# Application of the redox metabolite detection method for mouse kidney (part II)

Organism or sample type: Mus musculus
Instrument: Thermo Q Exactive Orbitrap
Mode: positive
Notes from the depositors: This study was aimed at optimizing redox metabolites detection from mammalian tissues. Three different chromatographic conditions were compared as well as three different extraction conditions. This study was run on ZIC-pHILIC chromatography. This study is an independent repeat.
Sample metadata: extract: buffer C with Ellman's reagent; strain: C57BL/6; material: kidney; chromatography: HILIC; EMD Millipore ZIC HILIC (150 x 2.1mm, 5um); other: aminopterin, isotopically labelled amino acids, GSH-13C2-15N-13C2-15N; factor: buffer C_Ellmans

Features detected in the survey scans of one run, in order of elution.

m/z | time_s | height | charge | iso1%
113.107 | 581 | 6.6e5 | - | -
548.142 | 581 | 6.4e5 | 1 | 24
266.123 | 581 | 6.1e5 | - | -
182.165 | 581 | 5.5e5 | - | -
347.085 | 581 | 4.0e5 | - | -
568.185 | 581 | 3.6e5 | - | -
75.100 | 581 | 3.4e5 | - | -
118.086 | 581 | 3.3e5 | - | -
152.049 | 581 | 3.1e5 | - | -
130.055 | 581 | 3.0e5 | - | -
261.156 | 581 | 2.6e5 | - | -
629.136 | 581 | 2.6e5 | - | -
458.213 | 581 | 2.6e5 | - | -
226.038 | 581 | 2.2e5 | - | -
220.081 | 581 | 1.8e5 | - | -
806.569 | 581 | 1.8e5 | - | -
235.169 | 581 | 1.7e5 | - | -
450.140 | 581 | 1.6e5 | - | -
564.213 | 581 | 1.5e5 | - | -
186.007 | 581 | 1.4e5 | - | -
72.081 | 581 | 1.0e5 | - | -
440.146 | 581 | 1.0e5 | - | -
385.086 | 581 | 9.8e4 | - | -
254.019 | 582 | 5.0e5 | - | -
101.035 | 582 | 5.0e5 | - | -
131.034 | 582 | 4.6e5 | - | -
116.107 | 582 | 3.7e5 | - | -
255.134 | 582 | 3.2e5 | - | -
132.054 | 582 | 3.1e5 | - | -
161.128 | 582 | 2.7e5 | - | -
475.083 | 582 | 2.3e5 | - | -
163.075 | 582 | 2.1e5 | - | -
386.240 | 582 | 1.9e5 | - | -
426.183 | 582 | 1.8e5 | - | -
260.124 | 582 | 1.4e5 | - | -
401.063 | 582 | 1.3e5 | - | -
148.065 | 584 | 9.7e5 | - | -
148.052 | 584 | 8.1e5 | - | -
222.079 | 584 | 6.7e5 | - | -
148.108 | 584 | 5.3e5 | - | -
333.116 | 584 | 5.3e5 | - | -
329.149 | 584 | 5.0e5 | - | -
347.156 | 584 | 4.5e5 | - | -
742.107 | 584 | 4.1e5 | - | -
176.055 | 584 | 2.7e5 | - | -
279.101 | 584 | 2.5e5 | - | -
538.135 | 584 | 2.3e5 | - | -
646.174 | 584 | 1.9e5 | - | -
242.059 | 584 | 1.8e5 | - | -
135.081 | 584 | 1.4e5 | - | -
328.057 | 584 | 1.1e5 | - | -
562.096 | 585 | 5.8e5 | - | -
249.108 | 585 | 3.9e5 | - | -
74.024 | 585 | 3.8e5 | - | -
340.028 | 585 | 3.6e5 | - | -
148.014 | 585 | 3.3e5 | - | -
86.096 | 585 | 3.1e5 | - | -
130.061 | 585 | 2.8e5 | - | -
124.087 | 585 | 2.5e5 | - | -
311.160 | 585 | 2.5e5 | - | -
409.154 | 585 | 2.4e5 | - | -
427.151 | 585 | 1.8e5 | - | -
340.187 | 585 | 1.7e5 | - | -
139.112 | 585 | 1.5e5 | - | -
85.028 | 585 | 1.4e5 | - | -
118.065 | 587 | 5.5e5 | - | -
184.092 | 587 | 3.8e5 | - | -
156.042 | 587 | 3.5e5 | - | -
346.197 | 587 | 3.4e5 | - | -
222.029 | 587 | 3.1e5 | - | -
423.075 | 587 | 2.9e5 | - | -
262.103 | 587 | 2.7e5 | - | -
118.027 | 587 | 1.7e5 | - | -
80.973 | 587 | 1.7e5 | - | -
335.181 | 587 | 1.5e5 | - | -
184.089 | 588 | 5.5e5 | - | -
421.111 | 588 | 4.7e5 | - | -
516.153 | 588 | 3.9e5 | - | -
528.054 | 588 | 3.3e5 | - | -
582.061 | 588 | 3.1e5 | - | -
353.108 | 588 | 2.5e5 | - | -
282.221 | 588 | 1.5e5 | - | -
184.060 | 589 | 8.9e5 | - | -
285.119 | 589 | 6.0e5 | - | -
118.067 | 589 | 3.0e5 | - | -
376.027 | 589 | 2.0e5 | - | -
330.008 | 589 | 2.0e5 | - | -
531.137 | 591 | 9.3e5 | - | -
339.108 | 591 | 5.8e5 | - | -
118.064 | 591 | 5.1e5 | - | -
721.128 | 591 | 4.4e5 | - | -
320.037 | 591 | 4.1e5 | - | -
441.177 | 591 | 3.8e5 | - | -
232.986 | 591 | 3.4e5 | - | -
395.161 | 591 | 3.3e5 | - | -
775.135 | 591 | 2.9e5 | - | -
743.144 | 591 | 2.9e5 | - | -
407.115 | 591 | 2.7e5 | - | -
402.144 | 591 | 2.5e5 | - | -
704.578 | 591 | 2.4e5 | - | -
